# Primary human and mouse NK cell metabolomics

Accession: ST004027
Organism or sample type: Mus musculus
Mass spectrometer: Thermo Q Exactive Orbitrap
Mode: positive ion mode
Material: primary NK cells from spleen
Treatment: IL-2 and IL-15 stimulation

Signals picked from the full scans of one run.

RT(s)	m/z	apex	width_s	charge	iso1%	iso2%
927	225.148	3.7e3	361	-	-	-
930	135.076	1.8e4	352	-	-	-
930	254.138	4.1e3	454	-	-	-
930	177.127	3.0e3	51	-	-	-
930	149.060	2.8e3	29	-	-	-
930	149.133	2.7e3	29	-	-	-
930	344.227	2.6e3	22	-	-	-
930	243.134	1.9e3	31	-	-	-
932	304.211	3.0e3	132	-	-	-
932	261.160	2.8e3	54	-	-	-
932	176.092	2.4e3	22	-	-	-
934	226.107	3.4e3	68	-	-	-
934	210.149	3.0e3	90	-	-	-
934	193.143	2.5e3	83	-	-	-
934	163.087	2.1e3	25	-	-	-
937	86.061	3.1e3	44	-	-	-
937	161.096	2.6e3	56	-	-	-
937	124.084	2.6e3	75	-	-	-
937	225.123	2.5e3	12	-	-	-
937	162.076	2.3e3	12	-	-	-
937	326.196	2.2e3	10	-	-	-
939	179.118	2.9e3	17	-	-	-
939	288.144	2.8e3	75	-	-	-
939	344.206	2.5e3	39	-	-	-
939	133.097	2.2e3	17	-	-	-
942	538.162	3.7e3	58	-	-	-
942	128.107	3.4e3	216	-	-	-
944	231.159	3.5e3	41	-	-	-
944	260.185	2.9e3	51	-	-	-
944	685.202	2.8e3	67	-	-	-
944	338.217	2.1e3	17	-	-	-
944	135.104	1.9e3	17	-	-	-
946	280.175	3.5e3	51	-	-	-
946	174.149	3.2e3	22	-	-	-
946	238.143	3.1e3	54	-	-	-
946	336.147	3.0e3	106	-	-	-
946	267.159	2.4e3	17	-	-	-
949	284.196	3.0e3	58	-	-	-
949	135.081	2.2e3	24	-	-	-
949	158.096	1.9e3	51	-	-	-
952	240.123	3.4e3	14	-	-	-
952	277.154	2.8e3	17	-	-	-
952	243.159	2.7e3	21	-	-	-
952	315.180	2.7e3	77	-	-	-
952	248.185	2.7e3	40	-	-	-
952	220.154	2.6e3	9	-	-	-
952	203.128	2.2e3	27	-	-	-
954	212.081	5.6e3	45	-	-	-
954	184.097	2.5e3	29	-	-	-
956	138.055	2.3e3	32	-	-	-
959	149.060	2.7e3	38	-	-	-
959	210.197	2.4e3	19	-	-	-
959	150.121	2.0e3	27	-	-	-
961	214.107	3.4e3	108	-	-	-
961	240.159	2.9e3	177	-	-	-
961	208.133	2.8e3	49	-	-	-
961	346.222	2.8e3	29	-	-	-
961	154.990	2.6e3	21	-	-	-
961	328.201	2.1e3	12	-	-	-
964	228.195	2.4e3	19	-	-	-
964	304.211	2.4e3	24	-	-	-
964	201.148	2.4e3	39	-	-	-
966	87.092	1.5e4	680	-	-	-
968	212.033	3.8e3	91	-	-	-
968	177.149	3.2e3	72	-	-	-
968	166.123	3.1e3	22	-	-	-
968	213.185	3.0e3	134	-	-	-
968	257.164	2.5e3	87	-	-	-
968	151.075	2.5e3	20	-	-	-
968	255.122	2.4e3	26	-	-	-
968	211.096	2.2e3	29	-	-	-
971	217.154	3.2e3	267	-	-	-
971	359.205	2.9e3	11	-	-	-
971	161.096	2.7e3	14	-	-	-
971	159.149	2.6e3	21	-	-	-
971	147.102	2.1e3	19	-	-	-
971	288.217	2.0e3	20	-	-	-
974	143.118	3.2e3	175	-	-	-
974	267.159	2.7e3	18	-	-	-
974	170.081	2.2e3	17	-	-	-
976	186.944	4.6e3	50	-	-	-
976	401.247	3.5e3	131	-	-	-
976	326.196	3.0e3	78	-	-	-
976	157.134	2.9e3	87	-	-	-
976	96.064	2.4e3	33	-	-	-
978	89.108	7.0e3	134	-	-	-
978	287.221	2.7e3	103	-	-	-
978	145.086	2.4e3	24	-	-	-
978	214.126	1.8e3	26	-	-	-
980	236.149	2.4e3	21	-	-	-
982	318.900	4.7e3	23	-	-	-
982	155.126	3.5e3	28	-	-	-
982	275.148	2.7e3	35	-	-	-
982	149.132	2.4e3	22	-	-	-
982	300.180	2.4e3	16	-	-	-
985	122.007	4.8e3	135	-	-	-
985	150.113	4.1e3	389	-	-	-
985	302.196	3.1e3	142	-	-	-
985	251.128	2.7e3	22	-	-	-
985	127.112	2.7e3	48	-	-	-
